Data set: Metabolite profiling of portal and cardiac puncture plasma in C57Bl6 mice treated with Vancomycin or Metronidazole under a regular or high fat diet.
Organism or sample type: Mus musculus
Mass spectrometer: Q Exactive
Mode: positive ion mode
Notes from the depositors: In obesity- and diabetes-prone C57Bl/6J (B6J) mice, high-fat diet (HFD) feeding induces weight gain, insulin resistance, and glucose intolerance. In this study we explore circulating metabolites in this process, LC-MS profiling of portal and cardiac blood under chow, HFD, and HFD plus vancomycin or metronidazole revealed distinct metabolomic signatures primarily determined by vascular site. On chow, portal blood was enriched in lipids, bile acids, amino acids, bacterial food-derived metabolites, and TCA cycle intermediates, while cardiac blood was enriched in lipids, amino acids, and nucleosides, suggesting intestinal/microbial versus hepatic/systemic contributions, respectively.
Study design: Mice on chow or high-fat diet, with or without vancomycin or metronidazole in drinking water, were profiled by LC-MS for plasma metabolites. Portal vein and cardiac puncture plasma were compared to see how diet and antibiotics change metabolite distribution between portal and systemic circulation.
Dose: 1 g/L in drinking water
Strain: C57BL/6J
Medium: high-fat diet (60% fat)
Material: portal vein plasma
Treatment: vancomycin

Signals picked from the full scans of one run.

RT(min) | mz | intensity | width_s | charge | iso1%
5.66 | 759.601 | 2.2e5 | 4 | - | -
5.66 | 173.091 | 2.2e5 | 5 | - | -
5.66 | 348.323 | 2.1e5 | 7 | 1 | 28
5.67 | 581.329 | 2.4e5 | 4 | 1 | 37
5.67 | 730.531 | 2.1e5 | 3 | 1 | 36
5.67 | 730.568 | 1.4e6 | 3 | 1 | 44
5.67 | 760.612 | 1.9e5 | 4 | - | -
5.68 | 718.531 | 1.1e6 | 3 | 1 | 45
5.68 | 732.583 | 6.4e5 | 4 | 1 | 40
5.68 | 520.034 | 1.8e5 | 7 | - | -
5.68 | 714.501 | 2.2e5 | 4 | 1 | 41
5.68 | 394.182 | 1.8e5 | 6 | - | -
5.69 | 74.096 | 2.6e6 | 1 | - | -
5.69 | 214.084 | 2.3e5 | 2 | - | -
5.69 | 519.699 | 1.8e5 | 7 | - | -
5.69 | 516.298 | 1.7e5 | 6 | - | -
5.70 | 81.017 | 2.6e6 | 4 | - | -
5.70 | 270.313 | 4.6e5 | 4 | 1 | 19
5.70 | 677.241 | 3.7e5 | 7 | 1 | 36
5.70 | 226.142 | 3.0e5 | 7 | 1 | 15
5.70 | 114.066 | 2.2e5 | 2 | - | -
5.70 | 428.186 | 1.6e5 | 4 | - | -
5.70 | 162.075 | 4.6e5 | 2 | - | -
5.70 | 203.051 | 3.3e5 | 2 | - | -
5.70 | 202.052 | 3.0e5 | 1 | - | -
5.70 | 132.076 | 2.9e5 | 1 | - | -
5.70 | 342.137 | 2.7e5 | 2 | - | -
5.70 | 364.118 | 2.5e5 | 2 | - | -
5.70 | 180.086 | 2.3e5 | 2 | - | -
5.70 | 704.552 | 2.3e5 | 3 | 1 | 55
5.70 | 126.021 | 2.2e5 | 2 | - | -
5.70 | 208.117 | 2.1e5 | 2 | - | -
5.70 | 366.099 | 1.9e5 | 2 | - | -
5.70 | 571.425 | 1.7e5 | 4 | 1 | 25
5.72 | 254.158 | 2.6e5 | 13 | - | -
5.72 | 340.355 | 1.5e6 | 5 | 1 | 23
5.72 | 661.455 | 2.0e5 | 7 | - | -
5.73 | 74.096 | 2.8e6 | 2 | - | -
5.73 | 500.352 | 1.8e5 | 8 | 3 | 81
5.73 | 262.178 | 3.1e5 | 7 | 1 | 24
5.74 | 122.096 | 3.6e5 | 64 | - | -
5.74 | 468.438 | 4.6e5 | 3 | 1 | 29
5.74 | 130.158 | 1.2e6 | 3 | - | -
5.74 | 374.339 | 3.7e5 | 4 | - | -
5.74 | 361.271 | 3.5e5 | 3 | 1 | 26
5.74 | 124.086 | 2.1e5 | 4 | - | -
5.74 | 621.298 | 1.8e5 | 3 | 1 | 46
5.76 | 157.060 | 1.2e6 | 4 | 1 | 6
5.76 | 335.092 | 2.3e5 | 6 | 1 | 16
5.77 | 712.488 | 1.8e5 | 8 | - | -
5.77 | 417.072 | 1.8e5 | 3 | 1 | 19
5.78 | 299.159 | 1.6e5 | 2 | - | -
5.78 | 368.422 | 2.4e6 | 3 | 1 | 26
5.78 | 203.051 | 2.4e5 | 3 | - | -
5.78 | 202.052 | 1.6e5 | 2 | - | -
5.78 | 132.076 | 1.6e5 | 1 | - | -
5.79 | 80.024 | 1.0e6 | 8 | - | -
5.79 | 258.107 | 3.7e5 | 5 | - | -
5.79 | 440.407 | 8.6e5 | 3 | 1 | 30
5.79 | 163.132 | 6.4e5 | 72 | - | -
5.79 | 112.050 | 4.0e5 | 5 | - | -
5.79 | 312.324 | 3.7e5 | 6 | - | -
5.79 | 534.375 | 1.7e5 | 6 | 3 | 88
5.80 | 314.339 | 1.6e5 | 4 | 1 | 31
5.80 | 346.308 | 1.5e6 | 4 | 1 | 26
5.81 | 214.084 | 2.7e5 | 6 | - | -
5.81 | 130.158 | 2.7e6 | 4 | - | -
5.81 | 615.174 | 2.5e5 | 4 | 1 | 45
5.82 | 516.191 | 9.6e5 | 5 | 1 | 28
5.82 | 166.071 | 1.0e6 | 1 | - | -
5.82 | 228.267 | 9.9e5 | 4 | 1 | 17
5.82 | 342.370 | 8.9e5 | 4 | 1 | 28
5.82 | 139.049 | 6.8e5 | 1 | - | -
5.82 | 173.091 | 4.2e5 | 5 | - | -
5.83 | 340.391 | 5.2e5 | 3 | 1 | 22
5.83 | 198.184 | 4.7e5 | 68 | - | -
5.83 | 593.438 | 2.1e5 | 4 | 2 | 70
5.83 | 132.076 | 2.0e5 | 1 | - | -
5.83 | 202.052 | 1.9e5 | 1 | - | -
5.83 | 342.137 | 1.7e5 | 1 | - | -
5.83 | 296.043 | 2.2e5 | 19 | - | -
5.83 | 126.054 | 1.8e5 | 62 | - | -
5.84 | 81.017 | 2.3e6 | 15 | - | -
5.84 | 388.251 | 1.4e6 | 5 | 1 | 22
5.84 | 185.063 | 1.8e5 | 4 | - | -
5.85 | 372.240 | 2.0e5 | 3 | 1 | 38
5.85 | 515.362 | 1.6e5 | 7 | - | -
5.86 | 358.225 | 2.0e5 | 3 | 1 | 26
5.86 | 376.354 | 1.6e5 | 4 | - | -
5.87 | 188.053 | 3.8e5 | 3 | - | -
5.87 | 603.289 | 2.5e5 | 3 | 1 | 30
5.87 | 472.272 | 6.7e5 | 8 | - | -
5.87 | 258.277 | 4.8e5 | 3 | 1 | 18
5.87 | 515.027 | 2.2e5 | 6 | 1 | 17
5.87 | 711.168 | 1.6e5 | 3 | 1 | 37
5.87 | 139.049 | 2.4e6 | 4 | 1 | 7
5.87 | 244.077 | 7.0e5 | 5 | 1 | 8
5.87 | 203.051 | 5.0e5 | 4 | - | -
5.87 | 337.210 | 2.6e5 | 3 | 1 | 22
5.88 | 500.303 | 1.9e5 | 6 | - | -
